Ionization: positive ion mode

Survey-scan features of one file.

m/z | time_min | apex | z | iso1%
1073.171 | 4.90 | 8.1e1 | - | -
1059.160 | 4.90 | 8.0e1 | - | -
665.139 | 4.90 | 6.1e1 | - | -
682.173 | 4.90 | 5.3e1 | - | -
888.083 | 4.90 | 4.9e1 | - | -
369.103 | 4.90 | 4.4e1 | - | -
589.118 | 4.90 | 4.4e1 | - | -
664.133 | 4.90 | 3.8e1 | - | -
391.067 | 4.90 | 3.7e1 | - | -
357.075 | 4.90 | 3.5e1 | - | -
776.104 | 4.90 | 3.1e1 | - | -
513.097 | 4.90 | 1.0e2 | - | -
394.016 | 4.90 | 9.6e1 | - | -
351.013 | 4.90 | 7.9e1 | - | -
619.070 | 4.90 | 7.1e1 | - | -
327.070 | 4.90 | 6.6e1 | - | -
355.064 | 4.90 | 6.2e1 | - | -
663.121 | 4.90 | 5.7e1 | - | -
326.063 | 4.90 | 5.6e1 | - | -
331.116 | 4.90 | 5.4e1 | - | -
373.078 | 4.90 | 5.0e1 | - | -
696.169 | 4.90 | 3.6e1 | - | -
1413.264 | 4.90 | 3.4e1 | - | -
356.079 | 4.90 | 3.0e1 | - | -
721.253 | 4.90 | 3.0e1 | - | -
633.106 | 4.91 | 1.0e2 | 1 | 39
680.150 | 4.91 | 8.2e1 | - | -
367.015 | 4.91 | 4.2e1 | - | -
229.976 | 4.92 | 6.5e1 | - | -
469.185 | 4.92 | 5.8e1 | - | -
825.319 | 4.92 | 3.1e1 | - | -
239.090 | 4.93 | 4.6e1 | - | -
251.189 | 4.93 | 4.6e1 | - | -
731.125 | 4.96 | 3.3e1 | - | -
393.999 | 4.97 | 8.4e1 | - | -
733.088 | 4.97 | 8.0e1 | - | -
529.032 | 4.97 | 6.9e1 | - | -
1128.085 | 4.97 | 4.8e1 | - | -
600.063 | 4.97 | 3.3e1 | - | -
1073.161 | 4.97 | 3.2e1 | - | -
372.130 | 4.98 | 1.0e2 | - | -
679.152 | 4.98 | 9.5e1 | - | -
207.417 | 4.98 | 8.8e1 | - | -
739.088 | 4.98 | 7.7e1 | - | -
342.086 | 4.98 | 6.3e1 | - | -
207.480 | 4.98 | 5.0e1 | - | -
704.149 | 4.98 | 4.9e1 | - | -
730.083 | 4.98 | 4.3e1 | - | -
397.011 | 4.99 | 8.8e1 | 1 | 25
327.071 | 4.99 | 6.0e1 | - | -
1059.141 | 4.99 | 4.1e1 | 1 | 73
366.044 | 4.99 | 3.5e1 | - | -
326.064 | 5.01 | 3.8e1 | - | -
154.993 | 5.01 | 3.2e1 | - | -
538.233 | 5.06 | 3.2e1 | - | -
182.189 | 5.07 | 8.3e1 | - | -
182.193 | 5.07 | 7.6e1 | 1 | 23
102.016 | 5.11 | 4.4e1 | - | -
559.202 | 5.12 | 5.2e1 | 1 | 35
648.122 | 5.12 | 3.2e1 | - | -
612.113 | 5.12 | 4.7e1 | - | -
112.017 | 5.12 | 3.1e1 | - | -
335.059 | 5.13 | 5.4e1 | - | -
154.988 | 5.16 | 4.3e1 | - | -
111.984 | 5.17 | 3.9e1 | - | -
143.041 | 5.17 | 3.1e1 | - | -
400.145 | 5.20 | 8.7e1 | - | -
238.095 | 5.20 | 8.0e1 | - | -
847.260 | 5.20 | 5.2e1 | 1 | 44
188.112 | 5.21 | 1.0e2 | - | -
502.060 | 5.21 | 3.3e1 | - | -
124.113 | 5.22 | 1.2e2 | - | -
223.106 | 5.22 | 7.3e1 | - | -
386.149 | 5.22 | 3.3e1 | - | -
408.110 | 5.23 | 9.5e1 | - | -
420.062 | 5.23 | 5.0e1 | 1 | 24
111.019 | 5.29 | 7.6e1 | - | -
141.960 | 5.30 | 7.9e1 | - | -
747.325 | 5.30 | 4.9e1 | - | -
823.337 | 5.33 | 3.5e1 | - | -
191.144 | 5.33 | 3.2e1 | - | -
237.115 | 5.34 | 3.5e1 | - | -
111.984 | 5.35 | 3.9e1 | - | -
840.336 | 5.35 | 3.1e1 | - | -
111.018 | 5.39 | 5.7e1 | - | -
207.069 | 5.41 | 5.0e1 | - | -
624.234 | 5.41 | 3.3e1 | - | -
465.097 | 5.41 | 3.1e1 | - | -
502.170 | 5.42 | 4.8e1 | - | -
593.185 | 5.42 | 3.8e1 | - | -
186.959 | 5.44 | 7.3e1 | - | -
111.982 | 5.45 | 3.9e1 | - | -
154.988 | 5.47 | 5.2e1 | - | -
102.015 | 5.52 | 5.4e1 | - | -
610.210 | 5.52 | 5.3e1 | - | -
111.984 | 5.58 | 3.8e1 | - | -
112.017 | 5.59 | 3.3e1 | - | -
442.096 | 5.65 | 3.1e1 | - | -
202.126 | 5.70 | 1.2e2 | - | -
575.179 | 5.71 | 8.7e1 | - | -
